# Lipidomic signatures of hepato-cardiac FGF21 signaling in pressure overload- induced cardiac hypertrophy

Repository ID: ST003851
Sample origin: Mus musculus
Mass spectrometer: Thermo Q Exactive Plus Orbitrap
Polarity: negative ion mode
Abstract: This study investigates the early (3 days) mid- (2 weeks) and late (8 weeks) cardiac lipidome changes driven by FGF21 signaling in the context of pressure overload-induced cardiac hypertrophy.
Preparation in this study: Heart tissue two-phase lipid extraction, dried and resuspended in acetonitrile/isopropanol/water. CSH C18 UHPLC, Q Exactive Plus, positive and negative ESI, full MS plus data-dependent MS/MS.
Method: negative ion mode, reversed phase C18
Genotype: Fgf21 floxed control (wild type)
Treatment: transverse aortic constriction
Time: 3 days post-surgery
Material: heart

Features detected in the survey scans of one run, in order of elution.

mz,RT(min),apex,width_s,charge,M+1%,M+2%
190.993,13.37,6.4e4,82,-,-,-
219.832,13.39,1.2e5,7,-,-,-
790.575,13.39,5.9e4,4,-,-,-
523.040,13.39,5.8e4,15,-,-,-
814.643,13.40,1.9e5,3,-,-,-
243.953,13.40,1.2e5,8,-,-,-
872.685,13.41,2.3e5,3,1,56,-
986.662,13.41,1.3e5,3,-,-,-
256.906,13.41,9.5e4,9,-,-,-
667.564,13.42,2.7e5,3,-,-,-
960.646,13.42,2.3e5,3,-,-,-
819.661,13.42,1.7e5,4,1,55,-
676.589,13.42,1.5e5,4,-,-,-
868.644,13.42,1.4e5,5,1,55,-
877.490,13.42,1.4e5,6,-,-,-
828.486,13.42,1.0e5,6,-,-,-
960.671,13.44,2.0e5,4,1,66,-
894.660,13.44,7.8e4,6,-,-,-
876.492,13.44,6.6e4,4,-,-,-
927.506,13.45,2.4e5,6,1,44,-
405.017,13.45,1.1e5,103,-,-,-
762.602,13.45,9.3e4,8,1,66,-
775.585,13.45,6.9e4,3,-,-,-
611.564,13.45,6.3e4,8,-,-,-
629.025,13.45,6.1e4,40,-,-,-
467.034,13.45,6.0e4,165,-,-,-
934.655,13.46,2.6e5,5,1,61,-
1005.606,13.46,2.5e5,4,-,-,-
925.663,13.46,2.2e5,4,1,54,-
874.665,13.46,2.2e5,4,1,66,-
704.561,13.46,1.8e5,5,1,63,-
633.558,13.46,1.7e5,7,-,-,-
878.500,13.46,1.4e5,5,1,63,-
551.033,13.46,8.2e4,76,-,-,-
926.507,13.46,7.8e4,4,-,-,-
1370.859,13.46,7.0e4,3,-,-,-
348.993,13.46,6.3e4,30,-,-,-
953.521,13.46,5.9e4,8,-,-,-
808.586,13.47,1.5e5,3,-,-,-
822.603,13.47,1.2e5,5,-,-,-
830.609,13.47,1.1e5,5,-,-,-
631.542,13.47,7.2e4,7,-,-,-
221.004,13.47,5.9e4,66,-,-,-
582.530,13.49,2.7e5,12,1,26,-
990.710,13.49,1.9e5,4,-,-,-
885.609,13.49,1.2e5,4,-,-,-
784.587,13.49,9.1e4,12,1,47,-
677.545,13.49,8.3e4,8,-,-,-
201.112,13.49,6.6e4,11,-,-,-
173.044,13.49,6.4e4,19,-,-,-
375.009,13.49,6.0e4,15,-,-,-
621.038,13.49,5.9e4,29,-,-,-
203.940,13.51,1.4e5,90,-,-,-
611.034,13.51,1.0e5,10,-,-,-
571.040,13.51,6.6e4,28,-,-,-
351.045,13.51,6.5e4,20,-,-,-
245.004,13.51,6.2e4,6,-,-,-
863.686,13.52,1.9e5,5,1,43,-
844.643,13.52,1.8e5,8,-,-,-
369.036,13.52,1.0e5,14,-,-,-
587.015,13.52,9.2e4,19,-,-,-
215.092,13.52,7.5e4,36,-,-,-
367.004,13.52,7.1e4,116,-,-,-
483.045,13.52,6.7e4,62,-,-,-
577.032,13.52,6.6e4,63,-,-,-
904.592,13.52,6.6e4,3,-,-,-
248.999,13.52,6.4e4,93,-,-,-
545.043,13.52,6.2e4,49,-,-,-
324.992,13.52,6.1e4,4,-,-,-
701.062,13.52,5.8e4,10,-,-,-
192.988,13.53,1.1e5,102,-,-,-
961.617,13.53,9.7e4,5,-,-,-
174.998,13.53,7.5e4,77,-,-,-
449.023,13.53,7.4e4,99,-,-,-
643.041,13.53,7.3e4,25,-,-,-
607.022,13.53,6.1e4,15,-,-,-
409.031,13.53,6.0e4,16,-,-,-
617.025,13.53,5.9e4,27,-,-,-
649.514,13.53,5.8e4,6,-,-,-
209.004,13.55,1.2e5,197,-,-,-
206.972,13.55,9.3e4,87,-,-,-
533.042,13.55,8.7e4,41,-,-,-
194.923,13.55,8.4e4,41,-,-,-
363.009,13.55,8.2e4,20,-,-,-
501.036,13.55,8.0e4,91,-,-,-
537.018,13.55,6.7e4,102,-,-,-
627.046,13.55,6.6e4,13,-,-,-
219.004,13.55,5.8e4,85,-,-,-
455.014,13.56,9.9e4,96,-,-,-
212.997,13.56,9.1e4,4,-,-,-
559.021,13.56,8.5e4,28,-,-,-
182.986,13.56,8.4e4,25,-,-,-
561.037,13.56,8.3e4,28,-,-,-
295.001,13.56,7.6e4,77,-,-,-
625.050,13.56,7.1e4,45,-,-,-
207.004,13.56,6.6e4,49,-,-,-
521.044,13.56,5.8e4,13,-,-,-
180.988,13.57,1.2e5,136,-,-,-
1009.569,13.57,9.7e4,8,-,-,-
433.048,13.57,7.6e4,61,-,-,-
850.610,13.57,7.5e4,6,-,-,-
515.015,13.57,7.3e4,72,-,-,-
473.005,13.57,6.9e4,59,-,-,-
228.992,13.57,6.2e4,15,-,-,-
343.853,13.57,6.0e4,26,-,-,-
515.051,13.57,6.0e4,19,-,-,-
635.054,13.57,5.9e4,29,-,-,-
217.009,13.57,5.9e4,74,-,-,-
903.506,13.58,1.4e5,4,1,55,-
854.502,13.58,9.8e4,3,-,-,-
249.015,13.58,7.2e4,42,-,-,-
974.616,13.58,6.7e4,8,1,71,-
463.040,13.58,5.8e4,12,-,-,-
872.618,13.59,1.9e5,4,1,72,-
1187.752,13.59,1.9e5,7,1,76,-
816.593,13.59,1.6e5,5,1,63,-
883.692,13.59,1.3e5,5,1,56,-
769.624,13.59,1.1e5,3,-,-,-
888.662,13.59,7.6e4,5,-,-,-
513.036,13.60,5.9e4,102,-,-,-
743.608,13.61,1.3e5,4,1,62,-
154.991,13.61,8.2e4,68,-,-,-
255.026,13.61,6.9e4,59,-,-,-
305.023,13.62,9.2e4,97,-,-,-
609.038,13.62,5.9e4,58,-,-,-
259.001,13.63,1.6e5,227,-,-,-
226.994,13.63,1.5e5,224,-,-,-
423.008,13.63,8.5e4,59,-,-,-
936.671,13.65,9.6e4,5,-,-,-
910.656,13.65,9.2e4,7,1,69,-
245.004,13.65,6.7e4,8,-,-,-
591.028,13.65,5.9e4,45,-,-,-
336.994,13.65,5.9e4,58,-,-,-
844.608,13.66,2.0e5,13,1,46,-
160.973,13.66,1.9e5,84,-,-,-
276.992,13.66,1.1e5,58,-,-,-
186.998,13.66,1.1e5,109,-,-,-
692.493,13.66,1.1e5,4,-,-,-
230.988,13.66,8.8e4,56,-,-,-
427.021,13.66,6.6e4,48,-,-,-
301.956,13.67,7.4e4,14,-,-,-
321.018,13.67,7.3e4,192,-,-,-
223.019,13.67,6.6e4,71,-,-,-
381.000,13.67,6.6e4,16,-,-,-
920.518,13.67,6.1e4,4,-,-,-
381.020,13.67,5.8e4,13,-,-,-
198.863,13.69,2.4e5,11,-,-,-
259.901,13.69,1.8e5,10,-,-,-
921.517,13.69,1.8e5,4,-,-,-
241.010,13.69,1.5e5,248,-,-,-
202.856,13.69,1.4e5,10,-,-,-
872.512,13.69,1.3e5,5,-,-,-
204.989,13.69,9.6e4,21,-,-,-
257.005,13.69,8.4e4,23,-,-,-
670.600,13.69,8.4e4,4,-,-,-
256.906,13.69,6.6e4,11,-,-,-
252.990,13.69,6.4e4,63,-,-,-
623.034,13.69,5.8e4,21,-,-,-
243.953,13.71,1.2e5,10,-,-,-
161.912,13.71,9.3e4,11,-,-,-
471.008,13.71,6.5e4,30,-,-,-
818.629,13.72,1.4e5,6,-,-,-
351.009,13.72,1.2e5,198,-,-,-
742.576,13.72,7.4e4,6,-,-,-
680.576,13.74,2.2e5,4,-,-,-
912.672,13.74,1.8e5,8,1,67,-
758.596,13.74,1.8e5,6,-,-,-
323.014,13.74,1.5e5,102,-,-,-
250.995,13.74,1.4e5,254,-,-,-
189.007,13.74,1.0e5,107,-,-,-
212.997,13.74,9.2e4,10,-,-,-
305.003,13.74,6.6e4,49,-,-,-
718.509,13.75,1.1e5,3,-,-,-
162.998,13.75,9.1e4,66,-,-,-
298.996,13.75,7.4e4,52,-,-,-
503.015,13.75,6.3e4,5,-,-,-
413.006,13.75,6.2e4,56,-,-,-
349.013,13.75,5.9e4,61,-,-,-
830.593,13.75,5.9e4,15,-,-,-
776.573,13.77,1.8e5,3,1,47,-
618.584,13.77,1.2e5,3,-,-,-
686.577,13.77,8.9e4,4,-,-,-
307.003,13.77,6.8e4,77,-,-,-
415.002,13.77,6.3e4,45,-,-,-
215.013,13.77,5.8e4,40,-,-,-
806.608,13.78,1.8e5,4,-,-,-
341.004,13.78,1.4e5,201,-,-,-
217.878,13.78,1.0e5,9,-,-,-
948.672,13.78,8.4e4,5,-,-,-
190.858,13.78,8.0e4,4,-,-,-
401.881,13.78,6.9e4,10,-,-,-
340.941,13.78,6.4e4,7,-,-,-
313.012,13.78,6.4e4,11,-,-,-
435.008,13.78,6.1e4,88,-,-,-
403.021,13.78,6.0e4,68,-,-,-
665.044,13.78,5.8e4,73,-,-,-
215.845,13.79,1.5e5,14,-,-,-
199.850,13.79,1.5e5,11,-,-,-
291.008,13.79,1.5e5,102,-,-,-
244.897,13.79,1.1e5,9,-,-,-
176.997,13.79,9.9e4,64,-,-,-
726.581,13.79,9.3e4,10,-,-,-
245.895,13.79,9.2e4,10,-,-,-
244.985,13.79,8.1e4,130,-,-,-
231.005,13.79,6.1e4,32,-,-,-
332.827,13.79,6.0e4,32,-,-,-
907.695,13.80,8.9e4,6,1,47,-
245.004,13.80,5.9e4,8,-,-,-
835.648,13.84,2.8e5,5,1,53,34
993.607,13.84,2.8e5,5,-,-,-
785.645,13.84,2.6e5,5,1,57,-
824.620,13.84,2.0e5,5,1,58,-
695.504,13.84,1.9e5,18,-,-,-
785.658,13.84,1.7e5,5,1,47,-
598.517,13.84,7.0e4,11,-,-,-
626.548,13.84,7.0e4,8,-,-,-
782.609,13.84,6.9e4,6,-,-,-
509.024,13.84,6.3e4,54,-,-,-
877.703,13.85,2.5e5,5,1,69,-
862.666,13.85,2.4e5,5,1,49,-
913.664,13.85,2.4e5,6,1,64,19
870.624,13.85,7.8e4,17,-,-,-
856.623,13.86,2.1e5,4,1,58,-
481.030,13.86,6.9e4,20,-,-,-
874.655,13.87,1.8e5,7,1,50,-
696.507,13.87,1.0e5,13,-,-,-
848.639,13.87,8.9e4,6,1,63,-
751.567,13.88,2.3e5,8,1,67,18
766.567,13.88,2.2e5,3,1,67,-
754.566,13.88,1.3e5,3,1,69,-
669.580,13.88,8.6e4,2,-,-,-
212.997,13.89,7.5e4,9,-,-,-
657.580,13.89,5.8e4,3,-,-,-
860.618,13.90,1.6e5,4,1,61,-
1180.796,13.91,1.9e5,3,1,59,-
824.608,13.93,1.9e5,3,1,42,-
161.912,13.93,8.9e4,14,-,-,-
212.997,13.93,8.9e4,6,-,-,-
401.881,13.94,2.1e5,12,-,-,-
710.631,13.94,2.1e5,4,1,53,-
287.904,13.94,7.8e4,14,-,-,-
858.625,13.94,6.8e4,17,1,62,-
165.836,13.94,6.4e4,11,-,-,-
283.782,13.94,5.9e4,11,-,-,-
199.850,13.95,2.5e5,13,-,-,-
798.593,13.95,2.0e5,6,-,-,-
245.895,13.97,2.1e5,12,-,-,-
792.583,13.97,1.9e5,4,-,-,-
786.603,13.97,1.3e5,7,1,62,-
171.884,13.97,1.1e5,11,-,-,-
216.880,13.97,9.3e4,11,-,-,-
198.903,13.97,6.2e4,10,-,-,-
244.897,13.98,2.9e5,12,-,-,-
217.878,13.98,2.5e5,12,-,-,-
642.561,13.98,1.5e5,3,-,-,-
720.577,13.98,8.5e4,3,-,-,-
314.866,13.98,6.6e4,11,-,-,-
820.645,13.99,2.5e5,9,1,50,-
808.624,13.99,1.4e5,5,1,53,-
846.660,13.99,1.2e5,10,1,65,-
219.875,13.99,9.8e4,12,-,-,-
397.011,13.99,6.3e4,31,-,-,-
190.858,14.01,1.9e5,12,-,-,-
640.589,14.01,1.5e5,4,-,-,-
799.595,14.01,1.1e5,6,-,-,-
641.593,14.01,1.0e5,3,-,-,-
259.901,14.02,2.8e5,13,-,-,-
192.855,14.02,1.3e5,12,-,-,-
256.906,14.02,1.1e5,13,-,-,-
340.941,14.02,8.8e4,12,-,-,-
212.997,14.02,6.6e4,4,-,-,-
200.851,14.02,6.3e4,11,-,-,-
988.678,14.03,1.5e5,3,1,78,-
704.621,14.03,1.5e5,4,1,52,-
219.832,14.03,1.4e5,13,-,-,-
277.875,14.03,9.6e4,12,-,-,-
832.625,14.03,9.5e4,6,1,49,-
1055.734,14.03,9.5e4,4,1,67,-
402.881,14.03,8.2e4,11,-,-,-
783.612,14.03,6.2e4,6,-,-,-
202.856,14.04,1.9e5,13,-,-,-
893.668,14.04,9.2e4,4,-,-,-
243.953,14.05,1.9e5,13,-,-,-
215.845,14.05,1.6e5,16,-,-,-
900.672,14.05,1.1e5,7,1,51,-
271.001,14.05,6.7e4,256,-,-,-
836.618,14.07,2.3e5,4,1,63,-
806.608,14.07,2.0e5,4,1,42,-
962.687,14.07,1.6e5,5,1,52,-
1018.743,14.07,1.3e5,3,1,60,-
746.592,14.07,1.2e5,4,1,43,-
790.588,14.07,1.1e5,3,-,-,-
260.899,14.07,7.3e4,12,-,-,-
668.577,14.08,2.4e5,3,-,-,-
691.568,14.08,8.3e4,5,-,-,-
245.004,14.08,6.5e4,10,-,-,-
692.571,14.08,6.0e4,3,-,-,-
732.593,14.08,5.8e4,3,-,-,-
226.909,14.09,6.4e4,15,-,-,-
200.939,14.10,1.2e5,115,-,-,-
301.956,14.10,8.9e4,15,-,-,-
213.910,14.10,6.3e4,23,-,-,-
885.708,14.11,1.6e5,4,1,53,-
626.548,14.12,6.4e4,11,-,-,-
888.671,14.13,2.6e5,13,1,54,-
340.860,14.13,1.0e5,7,-,-,-
212.997,14.13,8.3e4,6,-,-,-
852.664,14.13,7.8e4,6,-,-,-
989.650,14.13,5.8e4,4,-,-,-
348.993,14.13,5.8e4,23,-,-,-
927.680,14.14,2.9e5,7,1,55,16
1007.623,14.14,2.5e5,6,-,-,-
876.682,14.14,2.5e5,7,1,42,-
799.673,14.14,1.7e5,6,1,51,-
1100.770,14.14,1.1e5,3,1,59,-
799.661,14.15,2.2e5,7,1,65,-
808.624,14.15,1.1e5,6,1,59,-
429.037,14.15,6.5e4,55,-,-,-
559.022,14.15,5.8e4,43,-,-,-
253.010,14.15,5.8e4,69,-,-,-
862.655,14.17,1.7e5,9,1,50,-
212.997,14.17,8.7e4,19,-,-,-
812.619,14.17,8.6e4,5,-,-,-
851.659,14.17,8.5e4,6,-,-,-
399.010,14.17,7.8e4,10,-,-,-
1000.739,14.18,1.1e5,5,1,68,-
782.608,14.18,1.1e5,6,1,62,-
481.013,14.18,6.2e4,57,-,-,-
487.020,14.19,1.0e5,18,-,-,-
391.002,14.19,8.5e4,131,-,-,-
353.005,14.20,8.0e4,27,-,-,-
654.605,14.20,6.9e4,3,-,-,-
301.956,14.20,6.4e4,6,-,-,-
1026.755,14.21,9.3e4,6,1,68,-
872.640,14.22,1.3e5,14,1,65,-
467.034,14.22,5.9e4,53,-,-,-
771.640,14.24,9.3e4,4,-,-,-
938.687,14.24,7.8e4,7,-,-,-
760.608,14.25,2.2e5,3,1,42,-
300.992,14.25,9.0e4,245,-,-,-
812.608,14.25,9.0e4,5,-,-,-
698.631,14.26,1.9e5,6,1,40,-
355.020,14.26,1.6e5,237,-,-,-
194.988,14.26,1.0e5,65,-,-,-
1033.749,14.26,9.3e4,5,-,-,-
778.588,14.27,2.3e5,4,-,-,-
826.634,14.27,2.1e5,5,1,51,-
720.525,14.27,1.8e5,3,-,-,-
159.978,14.27,1.8e5,83,-,-,-
784.623,14.27,9.7e4,5,-,-,-
230.988,14.27,8.4e4,19,-,-,-
385.011,14.27,7.5e4,77,-,-,-
431.033,14.27,6.2e4,70,-,-,-
523.040,14.27,6.1e4,35,-,-,-
545.043,14.27,6.0e4,18,-,-,-
549.038,14.27,6.0e4,39,-,-,-
531.027,14.27,6.0e4,53,-,-,-
603.048,14.27,6.0e4,11,-,-,-
591.028,14.27,5.9e4,23,-,-,-
620.601,14.29,1.6e5,3,-,-,-
620.591,14.29,9.8e4,3,-,-,-
650.610,14.29,9.7e4,3,-,-,-
262.995,14.29,8.0e4,91,-,-,-
720.556,14.29,7.9e4,4,-,-,-
493.050,14.29,6.9e4,7,-,-,-
381.020,14.29,6.0e4,9,-,-,-
473.005,14.29,6.0e4,56,-,-,-
547.058,14.29,5.8e4,69,-,-,-
873.679,14.30,1.4e5,3,1,75,-
846.660,14.30,1.2e5,4,1,44,-
358.995,14.30,8.5e4,93,-,-,-
1052.770,14.31,9.4e4,7,1,80,-
876.650,14.34,9.2e4,4,1,54,-
1057.749,14.35,1.9e5,4,1,71,29
682.592,14.36,2.7e5,3,-,-,-
760.608,14.36,1.5e5,3,1,46,-
684.588,14.36,7.5e4,3,-,-,-
714.609,14.36,7.3e4,2,-,-,-
245.004,14.36,6.3e4,4,-,-,-
857.676,14.36,5.9e4,19,1,57,-
862.712,14.37,1.8e5,7,1,31,-
804.604,14.37,7.5e4,3,-,-,-
331.003,14.38,5.8e4,89,-,-,-
984.744,14.41,9.2e4,7,1,70,-
349.817,14.41,6.0e4,14,-,-,-
341.785,14.44,6.5e4,14,-,-,-
808.615,14.47,1.3e5,3,1,58,-
782.598,14.48,1.5e5,3,1,57,-
339.788,14.49,7.6e4,13,-,-,-
312.770,14.49,7.1e4,15,-,-,-
212.997,14.50,7.1e4,5,-,-,-
314.767,14.50,6.1e4,10,-,-,-
707.640,14.53,1.5e5,10,-,-,-
198.903,14.53,1.3e5,32,-,-,-
820.614,14.53,9.4e4,3,-,-,-
826.624,14.55,1.6e5,3,1,57,-
784.623,14.55,1.3e5,7,1,46,-
748.608,14.56,1.5e5,3,-,-,-
218.988,14.56,1.4e5,88,-,-,-
852.650,14.56,9.8e4,4,1,60,-
